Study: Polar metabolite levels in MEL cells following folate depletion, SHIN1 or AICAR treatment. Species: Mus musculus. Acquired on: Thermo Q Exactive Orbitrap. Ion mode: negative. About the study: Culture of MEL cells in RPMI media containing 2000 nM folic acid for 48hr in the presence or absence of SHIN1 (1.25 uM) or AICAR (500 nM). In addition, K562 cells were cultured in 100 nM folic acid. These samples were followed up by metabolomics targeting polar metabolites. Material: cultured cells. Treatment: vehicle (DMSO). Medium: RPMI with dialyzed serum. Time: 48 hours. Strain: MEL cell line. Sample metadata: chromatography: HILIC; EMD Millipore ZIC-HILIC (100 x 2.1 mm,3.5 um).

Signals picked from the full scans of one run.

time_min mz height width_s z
1.90 288.998 8.2e4 9 -
1.90 239.128 8.2e4 10 -
1.90 671.466 8.0e4 33 1
1.90 297.243 7.3e4 16 -
1.90 257.175 7.3e4 10 -
1.90 240.058 7.2e4 19 -
1.90 269.212 6.5e4 14 -
1.90 297.145 6.2e4 9 -
1.90 241.055 5.9e4 17 -
1.92 199.170 8.1e5 12 1
1.92 309.025 5.4e5 9 1
1.92 597.304 2.9e5 17 1
1.92 219.175 2.4e5 16 1
1.92 848.601 1.9e5 63 -
1.92 299.201 1.6e5 12 -
1.92 271.227 1.5e5 12 -
1.92 291.124 1.3e5 14 2
1.92 374.073 1.2e5 9 -
1.92 524.298 1.2e5 14 -
1.92 243.160 9.6e4 9 -
1.92 522.283 9.3e4 17 -
1.92 621.306 9.2e4 17 -
1.92 221.131 6.9e4 9 -
1.95 269.139 6.0e5 9 1
1.95 193.090 1.6e5 7 -
1.95 447.095 9.8e4 7 -
1.95 463.089 8.3e4 9 -
1.95 239.096 7.2e4 7 -
1.95 517.083 6.6e4 10 -
1.95 481.748 6.6e4 33 -
1.95 303.232 6.1e4 22 -
1.97 185.154 4.8e5 12 -
1.97 582.341 3.3e5 19 1
1.97 407.083 1.7e5 12 -
1.97 268.046 1.2e5 25 -
1.97 197.154 1.1e5 12 -
1.97 211.134 1.0e5 10 -
1.97 464.314 7.0e4 19 -
2.00 282.207 4.6e5 12 1
2.00 242.030 3.4e5 9 1
2.00 253.144 2.2e5 10 -
2.00 435.095 2.0e5 13 1
2.00 584.357 2.0e5 20 1
2.00 496.267 1.9e5 17 1
2.00 700.531 1.5e5 56 1
2.00 409.236 1.5e5 17 -
2.00 226.181 1.2e5 20 -
2.00 478.294 1.2e5 16 -
2.00 571.289 1.1e5 14 -
2.00 467.278 9.4e4 22 -
2.00 209.154 8.4e4 10 -
2.00 183.139 7.4e4 16 -
2.00 568.362 6.6e4 19 -
2.02 556.326 8.2e5 16 1
2.02 155.108 5.4e5 9 -
2.02 166.040 4.8e5 7 -
2.02 254.030 4.5e5 9 1
2.02 273.025 2.0e5 12 -
2.02 331.030 1.5e5 10 -
2.02 263.139 1.3e5 10 -
2.02 282.025 1.3e5 10 -
2.02 153.092 1.3e5 12 -
2.02 452.278 9.2e4 16 -
2.02 436.283 8.8e4 20 -
2.02 435.251 8.6e4 20 -
2.02 494.253 6.5e4 27 -
2.02 213.149 6.2e4 10 -
2.02 329.233 5.9e4 10 -
2.02 199.134 5.8e4 14 -
2.05 149.009 3.1e5 7 -
2.05 433.079 1.7e5 9 -
2.05 542.345 1.7e5 19 -
2.05 554.310 1.2e5 16 1
2.05 197.049 1.0e5 7 -
2.05 268.191 1.0e5 10 -
2.05 377.072 8.3e4 10 -
2.05 270.207 8.1e4 9 -
2.05 296.041 7.6e4 23 -
2.05 709.612 7.4e4 40 1
2.07 243.014 8.9e5 7 1
2.07 333.091 3.4e5 10 -
2.07 192.049 2.8e5 7 -
2.07 498.289 2.8e5 13 1
2.07 316.031 2.4e5 7 -
2.07 255.014 2.3e5 9 -
2.07 313.056 1.7e5 10 -
2.07 169.123 1.3e5 16 -
2.07 176.071 1.2e5 10 -
2.07 481.246 9.2e4 33 -
2.07 223.024 6.3e4 9 -
2.09 209.056 8.9e5 7 1
2.09 201.113 2.6e5 9 -
2.09 313.129 2.6e5 10 1
2.09 273.061 2.2e5 9 -
2.09 281.041 2.1e5 9 -
2.09 173.118 1.5e5 10 -
2.09 177.092 1.1e5 12 -
2.09 221.081 1.1e5 12 -
2.09 251.030 8.3e4 19 -
2.09 402.068 8.0e4 13 -
2.09 528.293 7.8e4 13 -
2.09 289.101 6.0e4 6 -
2.12 285.025 7.9e5 10 1
2.12 174.040 3.5e5 9 -
2.12 211.024 2.7e5 12 -
2.12 114.019 2.6e5 10 -
2.12 125.012 1.9e5 9 -
2.12 230.066 1.4e5 13 -
2.12 98.996 1.0e5 7 -
2.12 434.095 9.6e4 17 -
2.12 451.089 9.4e4 13 -
2.12 441.262 8.9e4 14 -
2.12 293.188 6.6e4 12 -
2.14 210.040 5.5e5 14 -
2.14 270.061 5.1e5 13 1
2.14 240.160 3.5e5 10 -
2.14 238.035 3.2e5 10 -
2.14 353.210 1.9e5 14 -
2.14 397.236 1.3e5 14 -
2.14 391.051 1.1e5 10 -
2.14 260.099 9.1e4 6 -
2.14 229.134 9.0e4 6 -
2.14 370.107 8.3e4 6 -
2.14 163.076 7.8e4 10 -
2.14 297.025 7.7e4 10 -
2.14 673.482 6.8e4 33 -
2.14 485.289 6.1e4 9 -
2.14 849.607 5.9e4 61 -
2.17 133.014 6.6e5 7 -
2.17 319.118 6.3e5 9 1
2.17 806.594 4.6e5 69 1
2.17 227.019 4.1e5 10 -
2.17 283.191 3.3e5 13 1
2.17 465.105 2.7e5 9 1
2.17 141.092 2.6e5 12 -
2.17 423.095 2.6e5 10 -
2.17 309.183 2.5e5 12 -
2.17 314.015 1.9e5 9 -
2.17 832.609 1.5e5 55 1
2.17 151.113 1.4e5 7 -
2.17 328.067 1.4e5 30 -
2.17 305.051 1.3e5 17 -
2.17 483.260 1.2e5 26 -
2.17 195.102 1.2e5 9 -
2.17 276.072 1.1e5 12 -
2.17 482.755 1.0e5 29 -
2.17 258.028 1.0e5 9 -
2.17 157.050 9.7e4 16 -
2.17 373.041 9.0e4 10 -
2.17 464.109 8.1e4 6 -
2.17 726.547 7.6e4 48 -
2.17 239.092 6.8e4 9 -
2.17 780.576 6.5e4 56 -
2.19 515.084 6.6e5 9 1
2.19 203.019 5.2e5 12 -
2.19 198.040 4.0e5 32 -
2.19 448.306 3.7e5 10 1
2.19 225.051 3.2e5 9 -
2.19 113.061 2.7e5 7 -
2.19 166.014 2.5e5 12 -
2.19 131.035 2.4e5 10 -
2.19 275.040 2.3e5 10 -
2.19 593.062 1.7e5 7 -
2.19 514.088 1.6e5 7 -
2.19 391.285 1.4e5 7 -
2.19 470.254 1.3e5 27 2
2.19 185.118 1.2e5 14 -
2.19 422.097 8.8e4 19 -
2.19 763.564 8.0e4 37 -
2.19 187.097 7.5e4 12 -
2.19 400.088 7.3e4 7 -
2.21 264.998 8.0e5 9 1
2.21 265.157 5.7e5 10 1
2.21 249.160 3.0e5 9 -
2.21 481.100 2.1e5 9 -
2.21 607.115 1.8e5 9 -
2.21 233.030 1.6e5 9 -
2.21 187.007 1.5e5 9 -
2.21 266.030 1.4e5 9 -
2.21 347.062 1.3e5 13 -
2.21 471.261 9.0e4 20 2
2.21 457.246 8.2e4 20 -
2.21 159.102 7.7e4 9 -
2.24 453.105 8.3e5 7 1
2.24 197.056 7.8e5 7 -
2.24 283.045 7.7e5 7 1
2.24 196.025 7.7e5 12 1
2.24 113.012 6.9e5 9 -
2.24 171.102 4.4e5 10 -
2.24 175.024 3.8e5 7 -
2.24 255.062 3.0e5 9 -
2.24 228.160 2.8e5 6 -
2.24 218.067 2.3e5 7 -
2.24 141.019 2.2e5 7 -
2.24 254.066 2.2e5 10 -
2.24 111.045 2.2e5 7 -
2.24 452.109 2.1e5 7 -
2.24 170.028 2.0e5 9 -
2.24 152.035 2.0e5 22 -
2.24 181.062 2.0e5 13 -
